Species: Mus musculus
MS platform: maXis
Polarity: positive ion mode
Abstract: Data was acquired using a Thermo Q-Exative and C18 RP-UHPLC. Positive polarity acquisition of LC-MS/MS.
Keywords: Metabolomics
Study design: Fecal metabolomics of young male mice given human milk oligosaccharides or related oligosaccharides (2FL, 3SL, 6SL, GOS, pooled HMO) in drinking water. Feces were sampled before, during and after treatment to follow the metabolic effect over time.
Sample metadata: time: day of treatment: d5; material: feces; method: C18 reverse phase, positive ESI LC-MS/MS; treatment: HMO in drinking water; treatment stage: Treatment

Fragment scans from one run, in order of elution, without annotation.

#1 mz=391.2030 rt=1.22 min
Product m/z: 86.096 150.091 182.117 216.126 230.138 231.141 307.166 309.179 339.194 355.189
Intensity: 0.169 0.188 0.154 0.171 1.000 0.180 0.259 0.162 0.157 0.175

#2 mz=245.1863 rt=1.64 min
Product m/z: 116.049 134.061 144.044 162.055 174.023 200.003 202.017 220.028 236.021 238.039
Intensity: 0.168 0.122 0.173 1.000 0.124 0.125 0.182 0.183 0.109 0.169

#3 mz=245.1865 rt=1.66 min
Product m/z: 86.095 116.049 134.060 144.045 162.055 202.018 220.026 224.023 236.022 238.039
Intensity: 0.128 0.086 0.106 0.244 1.000 0.180 0.130 0.148 0.088 0.120

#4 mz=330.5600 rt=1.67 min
Product m/z: 162.055 163.058 202.017 220.030 224.023 238.039 246.007 256.049 264.018 282.028
Intensity: 1.000 0.113 0.241 0.135 0.105 0.120 0.166 0.140 0.209 0.297

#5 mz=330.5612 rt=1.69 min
Product m/z: 144.044 162.055 163.058 202.019 220.030 238.039 246.009 256.048 264.018 282.028
Intensity: 0.162 1.000 0.108 0.120 0.128 0.120 0.160 0.112 0.282 0.326

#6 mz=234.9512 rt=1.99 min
Product m/z: 97.969 130.081 168.926 168.976 173.086 194.951 198.931 208.926 216.939 234.952
Intensity: 0.152 0.149 0.215 0.332 0.166 0.211 0.301 0.200 0.183 1.000

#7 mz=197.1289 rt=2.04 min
Product m/z: 74.933 87.044 98.059 138.960 154.073 156.967 158.974 174.974 192.986 197.125
Intensity: 0.168 0.170 0.247 0.705 0.264 0.507 0.319 1.000 0.185 0.203

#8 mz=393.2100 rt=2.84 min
Product m/z: 110.070 120.081 129.100 136.077 156.076 166.084 177.109 197.129 257.133 393.209
Intensity: 0.162 0.083 0.085 0.155 0.078 0.075 0.070 0.110 0.083 1.000

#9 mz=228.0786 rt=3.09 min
Product m/z: 123.044 160.990 161.993 165.055 179.002 184.991 197.011 203.003 215.024 221.013
Intensity: 1.000 0.815 0.254 0.196 0.866 0.207 0.375 0.548 0.186 0.562

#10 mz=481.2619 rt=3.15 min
Product m/z: 86.097 110.070 120.080 130.085 177.056 201.126 226.117 240.129 336.162 481.261
Intensity: 0.058 0.090 0.087 0.072 0.130 0.051 0.047 0.048 0.053 1.000

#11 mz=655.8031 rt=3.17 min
Product m/z: 110.071 136.077 162.057 201.124 215.136 228.132 245.115 343.172 373.146 653.303
Intensity: 0.226 0.354 0.288 0.219 0.249 0.217 1.000 0.221 0.224 0.207

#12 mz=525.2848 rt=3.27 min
Product m/z: 86.094 110.070 120.080 129.101 136.076 191.087 193.094 213.125 227.101 525.290
Intensity: 0.170 0.289 0.280 0.289 0.183 0.173 0.187 0.175 0.176 1.000

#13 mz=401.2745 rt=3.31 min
Product m/z: 107.049 123.044 149.060 165.055 220.134 221.137 236.129 237.133 237.159 253.155
Intensity: 0.342 0.394 0.123 0.277 1.000 0.146 0.847 0.133 0.420 0.529

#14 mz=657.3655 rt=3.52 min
Product m/z: 120.080 131.122 136.072 159.091 162.083 177.055 185.088 229.155 242.148 657.369
Intensity: 0.152 0.102 0.106 0.136 0.097 0.113 0.105 0.117 0.168 1.000

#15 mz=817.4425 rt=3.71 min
Product m/z: 212.104 215.137 229.157 278.108 295.140 296.146 390.215 408.219 467.215 589.300
Intensity: 0.557 0.478 0.552 0.533 0.784 0.467 0.510 1.000 0.522 0.473

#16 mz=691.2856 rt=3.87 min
Product m/z: 120.080 129.101 136.075 156.074 173.092 187.108 201.122 230.122 270.101 691.285
Intensity: 0.151 0.153 0.104 0.094 0.097 0.107 0.159 0.104 0.092 1.000

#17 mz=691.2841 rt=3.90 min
Product m/z: 120.079 187.109 197.132 207.112 215.140 223.142 229.119 302.096 465.195 691.281
Intensity: 0.060 0.078 0.071 0.078 0.088 0.080 0.069 0.061 0.060 1.000

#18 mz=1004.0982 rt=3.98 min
Product m/z: 159.092 171.113 184.081 203.078 204.083 210.082 890.379 891.377 892.376 908.905
Intensity: 1.000 0.447 0.404 0.375 0.377 0.247 0.930 0.685 0.355 0.277

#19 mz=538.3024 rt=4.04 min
Product m/z: 120.082 148.003 163.087 164.091 181.098 182.101 248.176 249.179 276.171 277.175
Intensity: 0.048 0.042 0.352 0.088 0.421 0.046 1.000 0.211 0.173 0.061

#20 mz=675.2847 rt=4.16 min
Product m/z: 110.070 120.080 136.074 159.090 187.145 215.137 535.288 536.237 672.327 675.287
Intensity: 0.155 0.180 0.158 0.153 0.140 0.181 0.161 0.361 0.250 1.000

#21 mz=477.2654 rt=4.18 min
Product m/z: 120.080 130.048 135.113 247.086 273.155 351.186 353.192 405.248 451.163 477.268
Intensity: 0.226 0.193 0.176 0.322 0.197 0.221 0.182 1.000 0.182 0.801

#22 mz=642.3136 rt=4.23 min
Product m/z: 120.083 144.101 238.124 273.152 526.134 536.230 542.252 543.256 560.263 642.313
Intensity: 0.038 0.057 0.039 0.042 0.039 0.038 0.212 0.090 0.045 1.000

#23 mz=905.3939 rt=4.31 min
Product m/z: 110.070 120.077 184.070 227.109 356.228 439.326 552.417 642.380 853.882 905.393
Intensity: 0.057 0.055 0.049 0.048 0.057 0.067 0.064 0.052 0.050 1.000

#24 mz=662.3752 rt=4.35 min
Product m/z: 120.079 136.077 184.073 259.168 265.160 294.095 354.175 372.250 542.253 659.347
Intensity: 0.244 0.163 0.175 1.000 0.183 0.236 0.184 0.271 0.580 0.164

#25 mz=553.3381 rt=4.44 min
Product m/z: 184.112 206.139 212.108 254.156 297.196 298.201 325.191 326.193 438.273 551.385
Intensity: 0.149 0.058 0.088 0.133 1.000 0.223 0.405 0.136 0.111 0.100

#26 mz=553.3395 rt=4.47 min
Product m/z: 150.090 181.095 184.113 212.109 254.152 295.164 297.197 298.198 325.191 326.190
Intensity: 0.097 0.109 0.146 0.104 0.090 0.121 1.000 0.206 0.419 0.162

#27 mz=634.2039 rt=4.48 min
Product m/z: 116.069 244.126 264.126 462.259 518.218 534.213 536.234 537.238 538.233 554.241
Intensity: 0.077 0.080 0.106 0.077 0.076 0.113 1.000 0.260 0.172 0.131

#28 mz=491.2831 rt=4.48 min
Product m/z: 101.004 258.188 287.163 351.183 354.249 369.189 387.205 419.259 420.266 491.282
Intensity: 0.164 0.190 0.286 0.182 0.164 0.215 0.240 0.690 0.164 1.000

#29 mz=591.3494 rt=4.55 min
Product m/z: 91.053 105.069 117.070 191.085 233.133 234.137 278.191 279.194
Intensity: 0.021 0.025 0.034 0.032 0.200 0.039 1.000 0.209

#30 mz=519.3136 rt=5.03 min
Product m/z: 259.177 260.180 273.172 389.253 431.257 447.293 448.296 449.303 496.283 519.314
Intensity: 0.023 0.021 0.022 0.028 0.027 0.874 0.237 0.040 0.019 1.000
